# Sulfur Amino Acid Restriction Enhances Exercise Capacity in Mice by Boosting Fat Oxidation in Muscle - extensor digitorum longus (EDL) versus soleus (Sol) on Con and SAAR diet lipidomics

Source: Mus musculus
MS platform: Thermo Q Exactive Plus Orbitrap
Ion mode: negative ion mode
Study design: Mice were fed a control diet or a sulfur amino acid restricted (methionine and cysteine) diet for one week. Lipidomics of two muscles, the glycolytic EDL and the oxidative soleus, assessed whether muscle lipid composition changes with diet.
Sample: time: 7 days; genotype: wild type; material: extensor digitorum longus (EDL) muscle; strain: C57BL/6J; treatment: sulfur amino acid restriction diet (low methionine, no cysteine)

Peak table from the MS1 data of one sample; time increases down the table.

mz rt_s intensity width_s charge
463.284 942 3.4e5 13 -
215.129 942 3.3e5 13 -
955.846 942 3.3e5 8 -
271.119 942 3.2e5 13 -
259.119 942 3.2e5 13 -
784.548 942 3.2e5 10 -
808.281 942 3.2e5 8 -
287.114 942 3.1e5 14 -
299.187 942 3.1e5 10 -
453.205 942 3.1e5 6 -
701.517 942 3.1e5 7 -
257.140 942 3.0e5 13 -
983.877 942 3.0e5 8 -
243.124 942 3.0e5 14 -
764.562 942 2.9e5 14 1
201.077 942 2.9e5 11 -
227.093 942 2.8e5 14 -
903.633 942 2.8e5 10 -
628.482 942 2.7e5 8 -
463.378 942 2.6e5 8 -
315.182 942 2.6e5 13 -
677.681 942 2.6e5 7 -
664.966 942 2.5e5 40 -
241.109 942 2.4e5 15 -
733.567 942 2.4e5 17 1
870.565 942 2.4e5 6 -
201.905 942 2.4e5 8 -
202.904 942 2.4e5 11 -
329.161 942 2.3e5 15 -
766.615 942 2.2e5 19 -
321.211 942 2.2e5 8 -
315.145 942 2.1e5 15 -
273.098 942 2.1e5 14 -
343.213 942 2.1e5 10 -
281.176 942 2.1e5 14 -
830.631 942 2.1e5 10 -
257.176 942 2.0e5 11 -
661.651 942 1.9e5 15 -
659.551 942 1.9e5 18 -
241.145 942 1.9e5 15 -
441.251 942 1.9e5 7 -
287.150 942 1.9e5 10 -
677.647 942 1.8e5 11 -
359.172 942 1.8e5 15 -
255.088 942 1.8e5 13 -
345.156 942 1.8e5 15 -
283.192 942 1.8e5 17 -
761.704 942 1.7e5 10 -
331.177 942 1.7e5 13 -
301.202 942 1.7e5 14 -
285.135 942 1.7e5 17 -
271.192 942 1.7e5 14 -
551.541 942 1.7e5 22 -
213.077 942 1.6e5 13 -
255.124 942 1.6e5 14 -
211.098 942 1.6e5 17 -
736.223 942 1.6e5 15 -
327.145 942 1.6e5 15 -
277.145 942 1.5e5 12 -
317.161 942 1.5e5 18 -
327.218 942 1.5e5 10 -
206.906 942 1.5e5 7 -
503.250 942 1.5e5 10 -
375.166 942 1.4e5 13 -
245.140 942 1.4e5 6 -
289.130 942 1.3e5 14 -
740.561 942 1.2e5 11 -
343.177 942 1.2e5 15 -
331.140 942 1.2e5 17 -
473.400 943 8.3e5 7 1
598.517 943 6.8e5 17 1
650.574 943 5.7e5 13 1
653.550 943 4.9e5 10 1
333.156 943 4.1e5 13 -
771.632 943 3.3e5 8 -
490.303 943 2.9e5 13 -
973.812 943 2.9e5 6 -
257.103 943 2.5e5 15 -
926.591 943 2.2e5 7 -
313.239 943 2.0e5 14 -
696.616 943 1.9e5 24 -
243.088 943 1.8e5 13 -
217.108 943 1.7e5 14 -
864.655 943 1.7e5 10 -
794.689 943 1.6e5 14 -
301.130 943 1.5e5 17 -
271.155 943 1.5e5 15 -
703.662 943 1.4e5 14 -
229.072 943 1.4e5 10 -
323.190 943 1.4e5 6 -
431.229 943 1.4e5 17 -
285.171 943 1.4e5 13 -
357.156 943 1.2e5 15 -
298.943 943 1.2e5 28 -
259.083 943 1.2e5 17 -
389.182 943 1.2e5 14 -
777.733 943 1.1e5 17 -
774.637 945 4.9e5 15 1
744.592 945 4.0e5 14 -
728.533 945 3.3e5 10 1
521.494 945 1.5e5 47 -
797.593 945 1.4e5 20 -
213.113 945 1.3e5 13 -
782.689 945 1.3e5 7 -
283.119 945 1.3e5 15 -
602.530 946 7.9e5 8 1
728.597 946 3.9e5 6 -
779.597 946 3.3e5 6 -
758.572 946 2.4e5 10 -
750.565 946 2.4e5 27 -
821.589 946 2.2e5 18 -
763.274 946 1.7e5 13 -
673.577 946 1.5e5 6 -
844.653 946 1.3e5 6 -
566.553 946 1.2e5 14 -
369.301 946 1.1e5 11 -
725.561 947 6.4e5 19 1
929.650 947 4.5e5 13 1
778.598 947 3.3e5 7 -
754.548 947 3.0e5 14 1
727.530 947 2.4e5 13 -
768.672 947 2.2e5 8 -
761.592 947 1.7e5 38 -
670.600 947 1.6e5 8 -
857.596 947 1.0e5 22 -
725.621 949 8.9e5 14 -
940.672 949 7.3e5 11 1
741.321 949 6.7e5 18 1
797.649 949 4.4e5 13 -
719.485 949 2.0e5 8 -
808.705 949 1.9e5 11 1
701.579 949 1.3e5 11 -
916.627 949 1.1e5 7 -
746.511 950 4.0e5 19 -
553.448 950 2.6e5 7 1
645.620 950 2.1e5 10 1
687.573 950 1.1e5 14 -
745.505 950 1.1e5 7 -
702.497 952 4.6e5 13 1
597.584 952 2.7e5 41 1
887.656 952 2.3e5 10 1
742.537 952 1.4e5 7 -
675.477 953 9.7e5 11 1
743.530 953 5.5e5 10 1
723.537 953 5.4e5 10 1
860.639 953 5.0e5 14 -
594.547 953 4.5e5 10 -
786.520 953 4.4e5 10 1
578.553 953 4.3e5 13 1
745.708 953 4.0e5 11 1
563.553 953 3.7e5 10 1
609.559 953 2.9e5 10 1
505.499 953 2.4e5 8 -
966.688 953 1.3e5 13 -
613.506 953 1.1e5 10 -
567.422 953 1.1e5 31 -
819.788 953 1.0e5 39 -
714.303 954 3.7e5 17 1
824.663 954 2.5e5 14 1
813.539 954 2.3e5 11 1
892.567 954 2.0e5 10 1
685.506 954 1.8e5 10 -
624.071 954 1.4e5 8 -
535.508 954 1.2e5 24 -
695.527 956 3.1e5 10 1
698.504 956 2.0e5 15 -
956.662 956 1.8e5 17 -
836.540 956 1.3e5 21 -
673.652 956 1.3e5 13 -
627.477 957 4.0e5 11 -
738.662 957 3.1e5 10 -
719.692 957 1.6e5 13 -
769.622 957 1.4e5 8 -
629.476 957 1.2e5 8 -
537.489 959 5.5e5 35 -
538.521 959 2.8e5 10 1
862.594 959 1.5e5 35 -
850.612 959 1.4e5 8 -
681.529 959 1.3e5 8 -
848.695 960 2.9e5 11 -
746.573 960 2.5e5 7 1
701.494 960 2.5e5 8 -
648.557 960 1.0e5 7 -
818.629 961 6.9e5 10 1
753.583 961 4.2e5 50 -
647.636 961 2.6e5 10 1
702.604 961 2.2e5 11 1
924.676 961 2.2e5 10 1
769.544 961 1.6e5 8 -
782.652 961 1.6e5 8 -
891.719 961 1.4e5 8 -
897.707 961 1.2e5 8 -
800.662 963 3.2e5 8 1
860.536 963 1.9e5 11 1
639.522 963 1.8e5 13 1
745.545 963 1.6e5 10 -
875.713 963 1.5e5 8 -
704.513 963 1.0e5 10 -
966.583 963 1.0e5 8 -
836.644 964 6.7e5 11 1
884.580 964 5.6e5 11 1
950.693 964 3.9e5 11 1
863.665 964 2.8e5 13 -
538.493 964 2.4e5 35 -
984.742 964 2.3e5 10 1
775.756 964 1.8e5 10 1
815.562 964 1.2e5 94 -
887.555 964 1.2e5 10 -
941.696 966 5.5e5 11 1
653.493 966 2.9e5 11 1
808.666 966 2.7e5 8 1
721.546 966 2.5e5 10 1
596.565 966 1.9e5 8 -
785.647 966 1.5e5 11 -
833.761 966 1.4e5 20 1
724.517 966 1.4e5 10 -
917.648 966 1.3e5 8 -
822.603 966 1.1e5 14 -
835.647 967 6.9e5 11 -
710.644 967 4.7e5 11 1
871.663 967 4.2e5 8 -
862.664 967 2.9e5 13 -
683.625 967 2.3e5 11 1
813.598 967 1.5e5 71 -
692.343 967 1.2e5 7 -
223.029 967 1.2e5 193 -
754.578 968 7.1e5 18 1
828.594 968 6.1e5 14 1
886.592 968 1.3e5 18 -
854.592 968 1.1e5 11 -
591.573 968 9.7e4 32 -
812.662 970 5.5e5 10 1
954.688 970 2.9e5 11 1
969.611 970 2.9e5 10 1
689.683 970 2.6e5 11 1
649.589 970 1.3e5 38 -
509.458 970 1.2e5 11 -
733.709 970 1.1e5 29 -
610.579 971 7.5e5 10 1
661.440 971 7.1e5 8 1
997.856 971 5.0e5 13 1
885.710 971 2.9e5 10 -
573.490 971 2.4e5 8 1
615.443 971 2.2e5 10 1
477.393 971 2.0e5 10 -
569.438 971 1.9e5 43 -
973.810 971 1.6e5 14 1
773.739 971 1.3e5 38 -
617.458 971 1.1e5 8 -
727.554 973 6.6e5 11 -
805.594 973 6.1e5 17 -
479.484 973 5.0e5 56 1
805.766 973 1.8e5 15 1
807.631 973 1.3e5 13 -
421.406 973 1.3e5 22 -
743.443 973 1.2e5 7 -
827.598 974 4.7e5 14 -
501.432 974 4.2e5 10 1
844.689 974 3.4e5 8 1
637.591 974 1.9e5 11 -
713.538 974 1.2e5 14 -
655.564 975 1.1e6 10 1
674.504 975 8.9e5 10 1
628.546 975 7.4e5 11 1
592.569 975 4.2e5 10 1
670.533 975 3.8e5 10 -
647.484 975 3.7e5 10 1
673.504 975 2.9e5 17 -
798.604 975 2.2e5 15 -
900.670 975 1.7e5 22 1
818.592 975 1.6e5 94 1
742.576 975 1.3e5 8 -
823.740 975 1.1e5 7 -
730.340 975 1.1e5 7 -
728.344 975 1.0e5 8 -
657.605 975 1.0e5 34 -
713.622 977 2.3e5 15 1
653.470 977 2.0e5 6 1
701.323 977 1.9e5 10 1
820.647 977 1.5e5 10 1
791.749 977 1.4e5 17 1
641.303 977 1.2e5 6 -
926.687 977 1.1e5 11 -
834.662 977 1.1e5 15 -
665.538 977 1.0e5 11 -
551.505 977 1.0e5 34 -
806.606 978 3.7e5 35 -
519.421 978 1.2e5 28 -
624.558 980 2.7e5 10 1
591.454 980 1.6e5 7 -
546.526 980 1.6e5 7 -
856.690 981 7.9e5 10 1
846.600 981 2.2e5 10 -
671.620 981 1.2e5 41 -
710.316 981 1.0e5 148 -
832.645 982 4.8e5 8 1
696.549 982 2.5e5 10 -
313.218 982 2.5e5 17 -
699.523 982 1.9e5 10 -
776.418 984 1.0e6 13 1
697.545 984 9.8e5 10 1
700.520 984 5.7e5 10 1
521.437 984 1.6e5 14 -
849.753 984 1.6e5 10 -
639.522 984 1.4e5 10 -
931.663 985 3.4e5 10 1
299.202 985 2.8e5 13 -
872.617 985 1.8e5 8 -
703.697 985 1.7e5 15 1
822.604 985 1.4e5 10 -
618.583 985 1.1e5 8 -
876.681 987 8.0e5 13 1
533.530 987 3.4e5 11 1
799.664 987 2.7e5 10 1
731.580 987 1.7e5 8 -
754.658 987 1.2e5 25 -
810.720 987 1.1e5 11 -
958.680 987 1.0e5 10 -
747.723 988 5.5e5 11 1
848.617 988 1.7e5 8 1
627.553 988 1.0e5 7 -
681.581 989 5.0e5 11 -
944.658 989 3.2e5 11 1
682.576 989 3.1e5 10 1
657.580 989 3.1e5 8 1
625.438 989 2.8e5 10 1
630.561 989 2.8e5 11 -
899.723 989 2.1e5 13 1
850.753 989 1.4e5 15 -
594.584 989 1.3e5 8 -
659.481 989 1.1e5 7 -
971.675 989 1.0e5 7 -
845.798 989 9.8e4 17 -
707.596 991 1.0e6 10 1
680.578 991 5.6e5 7 -
787.755 991 3.7e5 13 1
773.589 991 3.4e5 8 1
698.632 991 2.8e5 13 -
687.667 991 2.4e5 8 1
549.526 991 1.8e5 27 -
644.599 992 4.0e5 10 1
557.437 992 2.7e5 22 1
920.613 992 1.5e5 11 -
912.716 992 9.9e4 10 -
756.592 994 7.3e5 11 1
724.643 994 2.9e5 8 1
501.432 994 2.7e5 8 1
723.562 994 1.9e5 10 -
979.744 994 1.2e5 17 -
726.535 994 1.1e5 8 -
742.333 995 7.1e5 11 1
703.508 995 3.0e5 6 -
655.509 995 2.8e5 13 1
758.614 995 2.6e5 169 -
566.524 995 2.6e5 29 -
761.737 995 1.5e5 11 -
962.596 995 1.1e5 10 -
571.453 996 7.8e5 28 1
654.580 996 5.8e5 10 1
627.561 996 3.9e5 10 1
771.561 996 1.6e5 7 -
789.626 996 1.6e5 13 -
807.610 996 1.5e5 13 -
642.562 996 1.4e5 6 -
637.589 996 1.4e5 11 -
705.508 996 1.2e5 7 -
593.589 996 1.1e5 32 -
573.503 996 1.1e5 24 -
709.541 998 3.1e5 10 1
641.537 998 2.0e5 13 -
782.610 998 1.6e5 13 -
689.538 998 1.3e5 7 -
685.543 999 5.7e5 10 1
679.511 999 5.6e5 10 1
753.570 999 4.7e5 10 1
747.561 999 3.1e5 8 1
780.709 999 2.5e5 11 1
669.581 999 1.8e5 11 1
762.511 999 1.7e5 55 -
547.546 999 1.5e5 11 -
981.874 999 1.4e5 11 1
817.801 999 1.3e5 11 1
640.634 999 1.2e5 39 -
753.692 999 1.1e5 10 -
750.532 999 1.1e5 6 -
690.686 999 9.8e4 11 -
952.708 1001 7.4e5 8 1
902.686 1001 6.5e5 11 1
810.681 1001 5.2e5 10 1
836.681 1001 2.0e5 10 -
928.663 1001 2.0e5 8 1
706.529 1001 1.7e5 10 -
563.540 1001 1.5e5 41 -
878.643 1001 1.1e5 7 -
632.599 1001 1.0e5 13 -
904.619 1001 1.0e5 7 -
877.729 1001 1.0e5 7 -
873.678 1002 8.2e5 8 1
667.553 1002 1.7e5 17 -
889.719 1003 6.0e5 10 1
